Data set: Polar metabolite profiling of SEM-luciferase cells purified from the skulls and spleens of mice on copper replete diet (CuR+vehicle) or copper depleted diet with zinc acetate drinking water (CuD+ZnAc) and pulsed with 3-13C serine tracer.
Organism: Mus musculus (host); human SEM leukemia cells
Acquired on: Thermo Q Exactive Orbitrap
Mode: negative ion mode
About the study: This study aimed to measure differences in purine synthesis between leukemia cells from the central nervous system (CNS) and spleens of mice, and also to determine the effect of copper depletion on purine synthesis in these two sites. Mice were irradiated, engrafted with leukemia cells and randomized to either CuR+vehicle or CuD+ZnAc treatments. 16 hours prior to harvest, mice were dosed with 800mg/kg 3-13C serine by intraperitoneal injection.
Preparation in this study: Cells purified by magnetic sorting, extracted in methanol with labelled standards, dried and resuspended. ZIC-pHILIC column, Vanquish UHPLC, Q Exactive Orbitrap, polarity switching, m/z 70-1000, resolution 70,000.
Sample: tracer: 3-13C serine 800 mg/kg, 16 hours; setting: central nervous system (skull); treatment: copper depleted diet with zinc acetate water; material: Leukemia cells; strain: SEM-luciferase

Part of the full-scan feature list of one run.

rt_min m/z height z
13.65 205.036 1.7e5 -
13.65 233.031 1.4e5 -
13.67 331.032 3.8e5 -
13.67 291.073 1.5e5 -
13.69 364.028 4.5e5 -
13.69 125.900 2.2e5 -
13.69 386.010 1.4e5 -
13.71 273.062 1.6e5 -
13.71 276.045 1.5e5 -
13.71 433.064 1.5e5 -
13.73 435.080 5.4e5 1
13.73 342.513 1.4e5 -
13.75 114.056 1.3e6 -
13.75 189.041 2.4e5 -
13.75 223.089 1.7e5 -
13.76 129.020 4.5e6 -
13.76 96.970 2.5e6 -
13.76 185.091 3.3e5 -
13.76 197.978 2.4e5 -
13.78 153.113 2.9e5 -
13.78 173.046 2.7e5 -
13.78 265.058 1.8e5 -
13.78 287.041 1.4e5 -
13.80 174.018 2.4e5 -
13.80 197.997 2.4e5 -
13.80 135.971 2.1e5 -
13.80 197.980 2.0e5 -
13.80 175.033 2.0e5 -
13.80 238.978 1.6e5 -
13.82 203.057 2.3e5 -
13.82 208.986 1.6e5 -
13.84 319.065 1.3e5 -
13.86 127.004 2.0e6 -
13.86 155.000 8.8e5 -
13.86 210.973 2.8e5 -
13.86 175.017 1.9e5 -
13.88 273.026 3.3e5 -
13.88 313.187 2.3e5 -
13.92 125.900 2.9e5 -
13.92 259.010 2.5e5 -
